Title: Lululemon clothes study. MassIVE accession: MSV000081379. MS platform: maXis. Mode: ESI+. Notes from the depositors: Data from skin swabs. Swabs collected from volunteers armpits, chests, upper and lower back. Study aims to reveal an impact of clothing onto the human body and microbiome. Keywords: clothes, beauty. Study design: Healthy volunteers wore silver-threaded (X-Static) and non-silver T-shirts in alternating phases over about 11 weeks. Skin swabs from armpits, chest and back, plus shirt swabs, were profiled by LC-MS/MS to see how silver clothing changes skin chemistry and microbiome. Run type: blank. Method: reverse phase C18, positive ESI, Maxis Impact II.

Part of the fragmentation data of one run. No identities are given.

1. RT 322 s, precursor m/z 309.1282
99.0771|7;
109.0947|7;
119.0334|6;
119.0812|7;
139.1113|8;
147.1178|4;
163.1763|7;
167.1019|6;
173.0884|5;
179.0683|5;
179.1403|6;
179.1829|4;
191.1070|5;
191.1373|6;
193.1164|4;
199.0646|4;
206.1910|5;
207.1472|4;
249.0701|5;
270.3141|5;
273.1800|6;
290.2180|5;
291.1245|5;
291.2058|9;
293.2128|6;
293.2379|7;
307.2020|5;
309.1312|100

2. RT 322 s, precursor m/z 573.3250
137.0940|40;
149.0590|45;
167.1406|33;
187.1114|32;
189.1123|39;
219.0831|34;
227.1273|74;
251.1330|33;
279.1935|32;
285.2018|37;
296.1340|34;
337.1010|69;
341.7018|34;
367.2062|60;
381.2343|37;
385.1859|31;
385.2221|100;
396.1295|32;
397.2187|34;
397.2330|56;
399.2371|34;
401.2177|34;
521.3393|47;
537.3553|36;
555.3170|79;
556.3242|53;
557.3171|31;
558.3322|32

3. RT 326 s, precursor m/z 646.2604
105.0329|10;
149.0595|100;
150.0616|7;
169.1000|3;
173.0974|3;
215.0600|4;
229.1228|4;
247.0778|3;
305.1906|4;
315.1206|60;
316.1258|16;
317.1298|4;
323.1952|3;
324.6611|3;
329.1665|4;
331.1486|4;
331.1896|4;
332.1093|4;
332.1474|12;
333.2031|4;
334.1014|4;
335.2147|5;
337.1037|85;
397.2115|3;
401.2263|3;
468.2094|3;
629.3495|3;
643.3723|4

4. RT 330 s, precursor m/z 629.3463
85.0231|30;
163.0771|30;
169.1139|28;
171.0987|57;
175.1486|28;
189.1075|40;
227.1271|100;
230.1222|26;
249.1644|28;
253.1497|82;
279.1844|27;
291.1516|30;
335.2169|37;
337.1027|37;
369.2212|30;
379.2188|29;
381.1254|30;
405.2299|26;
409.2248|32;
415.2317|49;
423.2383|49;
441.2466|63;
559.3298|28;
593.3252|43;
607.7979|29;
611.3459|64;
612.3397|32;
627.3500|63

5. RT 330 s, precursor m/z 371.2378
93.0717|17;
107.0835|14;
117.0903|17;
123.0824|16;
125.0967|18;
127.1116|31;
128.1105|15;
135.0798|14;
145.1078|14;
151.0373|16;
153.0410|17;
164.1138|23;
165.1281|24;
205.1252|14;
212.1673|20;
216.1424|14;
227.1231|15;
250.2343|14;
265.1266|19;
268.2638|31;
289.1773|14;
293.2077|17;
295.2197|16;
302.2240|16;
337.1961|19;
350.0273|17;
355.2104|15;
371.2418|100

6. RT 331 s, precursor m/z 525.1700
97.0305|4;
97.0638|4;
113.0913|4;
121.1045|9;
147.0988|4;
157.1183|5;
180.1443|5;
187.1472|5;
191.1422|5;
217.1395|4;
223.1553|4;
261.1054|4;
276.1311|4;
293.1299|5;
303.1427|7;
304.1561|4;
348.2394|6;
359.2121|4;
360.2731|16;
362.2831|4;
373.2170|5;
473.3664|5;
475.2878|4;
491.2897|5;
509.3467|5;
523.2971|6;
523.3289|7;
525.1758|100

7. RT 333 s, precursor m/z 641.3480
125.0951|13;
127.1141|21;
135.1159|12;
153.0881|13;
163.1106|18;
171.1006|18;
181.1256|17;
189.1129|20;
209.1169|26;
227.1281|100;
228.1295|14;
233.1839|12;
245.1390|12;
313.6797|17;
397.2248|52;
398.2258|13;
415.2370|19;
433.2607|12;
453.2497|32;
454.2544|29;
485.2073|14;
623.3428|75;
624.3472|16;
625.3607|19;
625.3809|28;
639.3295|19;
639.3365|13;
639.3896|15

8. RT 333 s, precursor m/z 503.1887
93.0699|33;
97.0677|39;
149.0588|100;
150.0645|27;
174.0936|26;
176.0488|32;
185.1338|27;
194.0917|30;
209.0838|29;
219.0746|28;
227.1414|28;
235.1311|28;
251.1050|26;
259.1204|27;
273.1903|29;
293.1036|48;
301.1003|26;
319.2132|26;
321.1054|26;
322.1697|38;
325.2224|31;
337.1089|28;
337.1453|37;
345.1973|27;
377.6814|33;
416.2368|28;
485.3214|28;
501.2917|28

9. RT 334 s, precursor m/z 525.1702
151.1156|11;
153.0903|9;
163.0745|10;
183.0999|10;
185.0739|9;
193.1192|10;
201.1209|9;
233.0771|9;
251.2150|9;
260.1586|9;
273.1471|9;
273.1767|9;
307.1880|15;
315.1694|10;
335.2242|10;
355.2104|11;
361.2638|10;
365.1997|9;
419.2074|9;
437.1652|9;
446.7567|9;
470.2769|10;
473.3091|9;
487.3452|9;
507.3340|10;
523.2888|12;
523.3315|11;
525.1741|100

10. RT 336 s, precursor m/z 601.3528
141.1245|18;
157.0831|18;
157.1006|18;
171.0995|18;
183.1015|18;
188.9849|19;
193.0888|18;
197.1558|20;
223.1817|19;
227.1248|41;
233.1866|19;
241.1248|18;
242.0736|18;
244.1758|20;
245.1402|32;
306.1664|18;
396.2328|19;
397.2224|86;
405.2223|22;
413.2575|100;
415.2313|51;
429.2509|19;
564.3646|18;
583.0455|19;
583.3478|53;
584.3555|33;
585.3463|26;
599.3557|20

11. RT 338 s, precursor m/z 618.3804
109.0613|26;
139.1112|32;
141.0912|25;
157.0979|29;
171.1001|33;
188.0877|29;
227.1250|41;
242.9292|25;
275.1615|29;
282.1324|28;
291.1667|26;
301.1513|26;
305.1840|28;
335.1947|27;
345.2430|34;
378.1953|39;
397.2143|27;
400.2301|31;
407.2889|25;
415.2374|100;
429.2546|31;
431.2679|25;
463.7735|28;
557.3199|28;
599.3351|31;
609.7774|28;
615.3351|60;
616.3142|31

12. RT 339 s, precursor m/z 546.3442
111.0858|74;
125.0899|72;
135.1167|72;
167.1043|74;
183.1147|77;
184.0780|97;
187.1466|82;
190.1142|85;
201.0699|74;
203.1025|74;
205.1254|90;
213.1080|85;
217.1417|72;
229.1290|72;
237.1134|85;
244.1443|72;
267.1959|72;
269.1818|77;
281.1031|69;
299.2225|69;
343.2603|82;
357.2397|100;
361.2028|72;
370.1826|85;
391.1940|100;
399.2506|74;
431.2844|92;
459.2940|87

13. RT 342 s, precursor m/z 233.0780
85.0728|30;
99.0812|13;
193.1581|24;
201.1211|18;
216.1368|25;
233.0796|100

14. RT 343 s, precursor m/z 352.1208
85.1021|59;
93.0678|51;
95.0902|73;
97.0597|49;
135.0706|67;
145.0982|57;
169.0978|71;
183.1064|55;
185.0089|63;
210.0926|75;
211.1407|55;
223.1370|69;
229.1534|88;
240.0976|55;
253.1315|73;
257.1714|61;
263.2331|43;
269.1432|63;
286.1442|57;
287.1253|53;
291.1890|45;
300.2400|41;
333.1891|49;
334.1713|53;
335.2534|55;
337.2400|65;
350.2097|49;
352.1227|100

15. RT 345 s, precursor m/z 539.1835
143.1018|10;
181.0856|7;
187.0757|9;
199.1344|7;
207.1411|7;
213.1091|8;
237.1654|7;
241.1166|8;
263.1002|9;
265.1878|8;
291.2055|8;
295.2268|7;
307.1945|8;
308.1446|7;
312.2237|7;
333.2103|8;
343.2231|8;
372.2044|7;
385.2061|7;
477.2939|7;
479.2974|7;
498.3616|7;
513.2759|8;
519.3759|11;
537.2998|13;
537.3104|12;
537.3484|14;
539.1879|100

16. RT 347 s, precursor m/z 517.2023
99.0452|28;
99.0789|17;
109.1048|14;
121.0689|17;
149.0596|100;
153.0924|15;
159.1185|16;
173.1299|17;
187.1028|15;
193.0842|50;
221.1537|14;
227.0895|16;
227.1245|24;
231.1015|14;
279.1928|15;
299.2187|16;
305.1732|17;
307.1252|20;
311.2171|17;
315.1475|15;
346.2624|15;
373.2269|17;
385.1942|15;
401.2581|16;
498.4947|16;
499.3241|21;
500.2882|17;
515.3667|30

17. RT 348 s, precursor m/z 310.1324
93.0734|12;
109.1007|17;
121.1039|16;
135.0980|12;
143.0731|16;
153.0914|13;
157.0777|13;
161.0940|13;
165.0700|15;
165.0933|18;
177.1198|11;
179.1452|18;
193.1195|13;
194.1274|14;
196.1049|12;
209.1838|12;
211.1615|14;
247.2124|12;
251.1387|18;
253.1784|14;
263.1969|12;
273.1958|12;
275.1942|14;
277.2164|13;
291.0150|12;
291.1929|82;
292.1932|21;
310.1353|100

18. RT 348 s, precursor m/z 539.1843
107.0803|4;
119.0878|4;
125.0612|7;
155.1086|4;
161.1021|4;
161.1350|4;
167.0686|4;
179.1431|5;
183.0962|4;
203.1086|4;
227.1302|8;
245.1396|4;
251.1995|4;
261.1759|4;
267.1655|8;
285.1852|5;
291.1951|5;
324.2245|4;
347.3094|4;
351.2433|5;
359.6912|4;
381.2152|4;
386.6900|5;
404.2249|5;
519.3546|4;
525.3340|7;
537.3334|10;
539.1888|100

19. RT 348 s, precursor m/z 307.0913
109.1010|30;
113.0602|70;
119.0509|44;
129.0726|29;
135.0777|34;
149.0639|47;
153.0510|34;
163.0747|27;
165.0720|37;
165.0925|89;
171.1005|27;
179.1005|11;
187.1116|29;
187.1470|37;
193.1230|36;
205.1202|43;
222.7715|31;
263.2043|29;
264.2294|39;
267.2258|23;
277.1444|36;
285.1718|39;
288.2031|57;
289.1844|30;
291.1659|36;
291.1956|100;
291.2505|33;
305.2043|37

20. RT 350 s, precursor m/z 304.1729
85.0618|19;
95.0834|17;
97.1010|23;
99.0435|19;
113.0608|91;
114.0621|21;
126.0967|17;
135.1124|16;
147.0937|21;
151.1084|17;
155.1077|18;
164.0807|24;
189.0452|29;
193.1747|18;
203.1803|22;
203.2139|24;
211.2039|31;
221.1900|58;
222.1893|30;
228.1087|23;
232.2116|20;
239.1995|100;
240.2028|16;
245.1416|17;
249.1646|22;
257.2131|33;
268.1902|19;
287.1644|27

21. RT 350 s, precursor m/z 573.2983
97.1068|14;
105.0682|15;
135.0802|14;
153.0870|20;
167.0840|12;
173.0257|13;
184.0838|13;
189.1109|16;
201.1691|13;
221.0331|12;
229.1445|13;
289.0862|15;
308.1873|12;
313.2724|100;
314.2809|19;
317.0711|17;
321.2479|12;
335.2464|13;
368.2166|14;
371.2435|21;
383.2631|13;
397.2209|13;
419.2485|12;
539.3518|21;
555.2979|39;
570.2487|15;
570.3715|17;
571.2957|15

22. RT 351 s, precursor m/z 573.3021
98.9850|15;
99.0435|13;
111.0819|11;
139.1115|11;
155.0134|11;
173.0204|15;
189.1102|11;
210.1476|10;
213.1549|12;
235.0943|11;
241.1433|12;
261.1216|13;
277.1676|11;
285.2255|11;
287.1020|10;
291.1893|11;
305.2045|12;
313.2350|11;
313.2726|100;
314.2718|50;
325.2339|11;
337.0976|16;
367.2084|12;
367.2338|11;
481.3543|11;
537.2906|11;
555.2840|21;
557.2974|14

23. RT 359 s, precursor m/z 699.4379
99.0434|8;
99.0830|7;
141.0813|6;
155.0826|6;
225.1524|5;
227.1259|8;
233.0952|7;
242.0765|6;
271.1003|6;
275.2046|6;
294.1461|5;
325.2181|7;
397.2399|6;
435.3265|7;
453.2862|6;
510.3751|5;
539.3159|6;
589.7336|5;
615.3473|5;
645.4307|6;
651.4146|8;
667.4390|7;
683.4056|8;
691.4332|6;
696.4139|9;
696.8531|6;
697.4183|11;
699.4441|100

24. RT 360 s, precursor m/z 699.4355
111.0817|11;
125.0573|9;
127.0756|10;
137.1289|9;
146.0977|11;
153.0533|10;
167.0848|10;
172.1098|10;
187.1495|10;
213.1081|10;
217.1477|10;
246.0838|10;
267.1538|10;
274.1484|10;
293.1803|11;
318.0359|11;
401.2373|12;
437.2275|9;
476.4161|11;
511.3111|10;
511.3428|11;
512.3349|10;
563.2645|11;
630.4418|10;
647.4156|9;
681.4225|13;
697.4199|20;
699.4455|100

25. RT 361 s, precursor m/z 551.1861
85.1078|15;
99.1070|15;
125.0938|14;
127.0669|20;
141.0916|15;
145.0888|13;
149.0597|100;
150.0665|34;
152.0599|13;
155.1053|16;
177.0967|19;
193.0856|93;
235.1648|16;
239.1270|13;
251.2312|19;
283.0974|16;
283.1946|15;
307.1153|14;
309.1253|16;
341.0988|16;
343.1801|16;
351.1466|17;
351.2511|14;
407.2981|17;
547.3711|17;
548.3522|15;
549.3284|19;
549.3439|14

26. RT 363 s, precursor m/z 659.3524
95.0862|7;
141.0865|4;
175.0774|5;
209.0892|5;
229.0749|5;
230.0435|5;
231.1988|5;
259.1006|6;
295.2127|8;
297.1892|4;
313.1714|5;
317.2074|11;
319.2305|6;
333.2018|5;
365.1350|100;
366.1396|23;
421.3281|7;
451.3183|5;
487.2878|6;
630.3018|5;
639.4235|5;
640.4231|5;
642.4196|5;
643.4692|5;
650.3427|5;
656.4121|5;
657.3797|6;
657.4149|5

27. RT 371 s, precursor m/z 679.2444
89.0565|30;
89.0753|18;
121.1043|19;
146.1051|20;
167.1098|18;
177.1121|18;
183.1232|18;
184.0730|20;
191.0851|18;
217.1920|19;
227.1262|22;
255.1285|19;
291.2334|20;
309.2423|18;
337.1053|75;
361.2358|28;
365.1331|100;
366.1358|46;
380.2281|20;
421.3225|19;
453.3053|18;
454.3277|20;
492.2996|18;
509.2831|20;
645.9073|20;
663.7277|18;
677.4036|47;
677.4623|23

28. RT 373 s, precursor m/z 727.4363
89.0604|32;
121.0639|14;
123.0444|14;
127.1456|14;
161.0922|17;
167.0993|16;
177.1138|41;
179.1433|16;
237.1407|13;
243.1504|16;
247.2104|20;
251.1682|15;
285.1788|18;
291.2336|24;
316.2210|14;
331.1776|14;
427.2383|15;
511.3398|13;
515.2705|20;
541.3528|14;
549.3207|18;
630.0136|19;
716.9379|24;
724.4042|17;
724.9546|24;
725.4234|25;
725.4606|31;
727.4374|100

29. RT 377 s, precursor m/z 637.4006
95.0843|34;
133.0857|51;
147.0790|56;
150.0915|32;
165.0909|37;
176.9320|28;
177.1181|32;
185.0981|28;
199.0897|45;
247.2053|41;
252.1690|28;
255.1619|29;
257.0786|28;
264.1222|28;
280.2624|28;
292.2432|28;
296.1886|29;
337.1080|30;
375.2192|33;
380.7170|29;
407.2061|43;
408.1978|34;
411.2468|32;
463.2458|42;
634.9163|28;
635.3378|41;
635.3831|47;
637.3911|100

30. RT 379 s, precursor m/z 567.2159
89.0582|8;
133.0845|15;
161.0946|8;
189.1774|7;
205.0832|8;
227.1297|7;
231.0963|7;
233.0733|7;
249.1459|9;
251.1680|8;
260.1568|9;
262.2199|7;
273.1705|8;
275.1622|7;
289.1608|7;
321.2623|8;
323.1927|7;
345.2602|8;
347.1078|16;
373.2283|7;
373.2899|7;
375.1390|7;
391.2186|8;
445.1777|15;
513.3994|8;
564.5092|7;
565.3500|14;
567.2200|100
